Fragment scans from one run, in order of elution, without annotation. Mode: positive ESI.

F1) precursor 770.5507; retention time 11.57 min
|M/Z|Int. (%)|
|:---|:---|
|770.545|100|
|389.251|2|
|389.216|2|
|333.188|4|
|289.162|3|
|286.722|2|
|286.215|4|
|257.194|4|
|195.107|2|
|177.116|1|
|175.130|1|
|169.196|2|
|133.088|2|
|89.059|2|

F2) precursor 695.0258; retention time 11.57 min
|M/Z|Int. (%)|
|:---|:---|
|693.468|16|
|693.144|27|
|692.808|73|
|692.473|79|
|692.136|100|
|691.802|9|
|333.206|7|
|307.277|8|
|289.163|12|
|177.111|7|
|165.091|7|
|133.086|9|
|89.059|7|

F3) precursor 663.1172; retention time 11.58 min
|M/Z|Int. (%)|
|:---|:---|
|663.120|100|
|661.453|3|
|661.344|3|
|621.418|3|
|563.377|3|
|505.334|3|
|467.314|4|
|447.284|2|
|438.798|4|
|438.289|5|
|421.232|3|
|419.203|4|
|409.265|3|
|380.237|3|
|377.217|6|
|333.188|7|
|289.164|5|
|272.199|3|
|175.135|3|
|87.045|3|

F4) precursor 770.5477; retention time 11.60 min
|M/Z|Int. (%)|
|:---|:---|
|770.549|100|
|737.501|1|
|413.288|1|
|389.214|2|
|377.221|3|
|345.197|1|
|333.190|4|
|315.291|1|
|315.237|1|
|307.266|3|
|289.163|5|
|286.218|2|
|257.252|2|
|257.194|5|
|228.177|2|
|177.111|1|
|133.087|3|
|117.092|2|

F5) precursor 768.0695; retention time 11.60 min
|M/Z|Int. (%)|
|:---|:---|
|765.517|25|
|765.183|31|
|764.854|34|
|737.499|21|
|711.809|20|
|711.494|22|
|433.246|20|
|389.217|30|
|377.215|18|
|333.191|100|
|289.164|80|
|286.714|20|
|286.214|52|
|257.192|43|
|221.136|40|
|183.213|19|
|177.114|30|
|134.088|19|
|133.085|28|
|127.147|21|
|117.090|28|

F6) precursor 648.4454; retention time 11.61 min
|M/Z|Int. (%)|
|:---|:---|
|648.443|100|
|646.469|8|
|467.309|3|
|377.220|4|
|375.207|3|
|333.189|8|
|289.167|6|
|133.087|4|

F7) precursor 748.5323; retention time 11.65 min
|M/Z|Int. (%)|
|:---|:---|
|748.536|100|
|746.498|4|
|746.174|3|
|745.835|3|
|745.504|3|
|389.220|3|
|333.186|2|
|289.163|4|
|221.139|2|
|177.116|3|
|133.087|3|
|117.094|2|

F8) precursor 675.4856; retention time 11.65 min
|M/Z|Int. (%)|
|:---|:---|
|675.488|100|
|673.449|4|
|621.435|4|
|333.185|4|
|289.161|3|
|117.093|4|

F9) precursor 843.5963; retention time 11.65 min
|M/Z|Int. (%)|
|:---|:---|
|843.596|100|
|841.614|3|
|841.107|5|
|521.290|2|
|377.214|6|
|376.209|2|
|375.196|2|
|333.191|6|
|330.738|2|
|330.241|3|
|308.271|3|
|307.268|11|
|301.720|2|
|301.278|2|
|301.220|6|
|289.165|3|
|286.215|2|
|272.200|4|
|177.110|2|
|144.077|2|
|133.086|4|
|89.062|2|

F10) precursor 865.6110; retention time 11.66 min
|M/Z|Int. (%)|
|:---|:---|
|865.608|100|
|863.952|4|
|863.631|4|
|863.355|5|
|863.110|5|
|862.855|6|
|862.598|3|
|521.302|3|
|419.228|2|
|377.222|5|
|375.197|3|
|333.189|7|
|323.234|5|
|308.266|6|
|308.229|3|
|307.265|19|
|289.165|7|
|279.206|3|
|263.238|4|
|177.113|2|
|133.085|5|
|89.060|3|

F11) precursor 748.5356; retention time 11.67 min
|M/Z|Int. (%)|
|:---|:---|
|748.534|100|
|746.180|2|
|745.846|3|
|745.507|4|
|737.512|2|
|726.161|2|
|399.268|2|
|389.212|2|
|333.186|3|
|307.268|2|
|301.277|2|
|289.165|3|
|264.704|1|
|264.203|2|
|221.133|2|
|177.115|2|
|133.086|1|
|117.093|1|
|89.058|2|
|85.102|1|

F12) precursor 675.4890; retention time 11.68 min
|M/Z|Int. (%)|
|:---|:---|
|675.488|100|
|447.305|2|
|377.212|2|
|375.201|2|
|333.192|3|
|133.087|5|

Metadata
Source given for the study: food metagenome
Acquired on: maXis
Study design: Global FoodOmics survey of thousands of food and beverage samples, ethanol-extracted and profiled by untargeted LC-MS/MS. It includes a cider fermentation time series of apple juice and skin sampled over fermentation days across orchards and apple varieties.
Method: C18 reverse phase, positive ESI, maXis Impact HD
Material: food
Extract: ethanol-water
Title: GFOP - Food - Plate1-26;28
Accession: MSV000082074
